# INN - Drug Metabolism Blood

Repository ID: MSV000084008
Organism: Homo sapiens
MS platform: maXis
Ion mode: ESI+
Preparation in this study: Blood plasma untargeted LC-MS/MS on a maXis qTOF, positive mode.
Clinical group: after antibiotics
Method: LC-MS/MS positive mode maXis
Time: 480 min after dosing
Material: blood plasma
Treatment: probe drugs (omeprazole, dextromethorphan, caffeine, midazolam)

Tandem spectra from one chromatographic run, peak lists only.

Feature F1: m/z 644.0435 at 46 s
562.3751/100.00
538.8742/59.59
373.8179/51.07
526.7421/51.07
250.8081/48.95
434.8790/44.68
454.8440/38.31
392.8025/36.19

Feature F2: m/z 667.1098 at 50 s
622.0289/100.00
623.0312/22.41
311.0183/9.55
330.8392/8.92
624.0428/8.72
284.9535/8.30
460.8840/7.47
397.9292/7.26
477.9915/7.06
509.8212/6.85
290.9294/6.43
513.8172/6.02
623.0851/6.02
218.9524/5.40
469.8290/5.19
226.9483/4.98
457.9690/4.36
526.7582/4.15
268.8574/3.74
626.8402/3.74
468.9498/3.32

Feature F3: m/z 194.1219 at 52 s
194.1187/100.00
170.9449/10.42
170.9740/9.52
170.8142/5.36

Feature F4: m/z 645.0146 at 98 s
83.0223/100.00
90.9781/73.20
600.7842/70.72
358.8519/68.30
316.0599/65.85
263.9222/60.98
438.9709/56.11
557.2984/56.11
495.0622/43.92
554.8253/41.47

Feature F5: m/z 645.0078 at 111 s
645.0034/100.00
598.5155/33.66
354.8881/27.10
634.7766/21.49
346.8611/19.62
565.0397/19.62
573.0912/18.69

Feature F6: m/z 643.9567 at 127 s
553.8250/100.00
233.9612/90.47
551.7462/61.92
410.8295/59.51
402.9318/54.74
522.8214/54.74
259.0328/52.38
457.8409/47.62
598.9214/47.62

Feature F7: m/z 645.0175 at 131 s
645.0256/100.00
472.8621/50.57
422.4031/47.05
458.9865/42.35
228.1007/37.65
598.7828/34.13
268.9877/32.94
278.8909/32.94
517.9637/32.94
360.8879/28.24
506.8578/28.24
358.7833/25.88
512.8355/25.88
536.9489/23.52
410.9262/21.18
340.1314/20.01

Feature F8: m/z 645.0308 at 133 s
627.0817/100.00
443.9436/79.60
642.8338/77.58
369.0258/73.48
528.3016/71.46
380.7968/65.33
476.8873/65.33
554.8398/63.26
446.9380/48.99
519.1345/42.86
561.7205/38.79
346.9497/36.74

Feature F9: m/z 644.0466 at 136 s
83.0200/100.00
358.1622/67.10
479.8535/43.93
540.8879/43.93
339.0629/42.71
538.8404/40.25
600.7326/40.25
468.8384/39.03
175.0375/37.82
544.8058/34.16
522.8513/30.51
552.8383/29.29
604.0414/29.29
323.1710/26.85
502.7124/20.74
538.3853/19.52

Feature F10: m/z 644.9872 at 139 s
574.7874/100.00
479.8002/92.54
140.0709/80.02
270.9653/75.03
512.8983/75.03
543.7479/57.52
470.8191/45.01

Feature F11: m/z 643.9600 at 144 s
129.1062/100.00
460.9106/91.11
452.8281/86.66
322.8540/79.99
546.8280/77.76
640.8979/77.76
317.9530/68.93
393.0076/64.48
507.8213/62.26
316.9470/55.56
226.9475/53.34
416.9499/53.34
485.7985/51.11
249.0015/48.89
458.8854/48.89
596.7305/48.89
514.1910/46.66
534.7432/46.66
414.2285/37.77

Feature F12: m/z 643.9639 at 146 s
542.2652/100.00
556.8495/69.59
314.8949/67.40
436.8861/67.40
541.8191/67.40
167.0849/65.21
597.2880/65.21
286.9477/63.02
468.8539/56.51
527.2917/56.51
501.7986/54.35
80.9461/52.16
314.9529/52.16
284.8652/50.00
588.0891/47.81
444.9443/45.65
582.7596/45.65
223.0921/43.46
641.0093/43.46
414.8705/36.95
440.9153/36.95
294.9695/34.79
518.9064/34.79
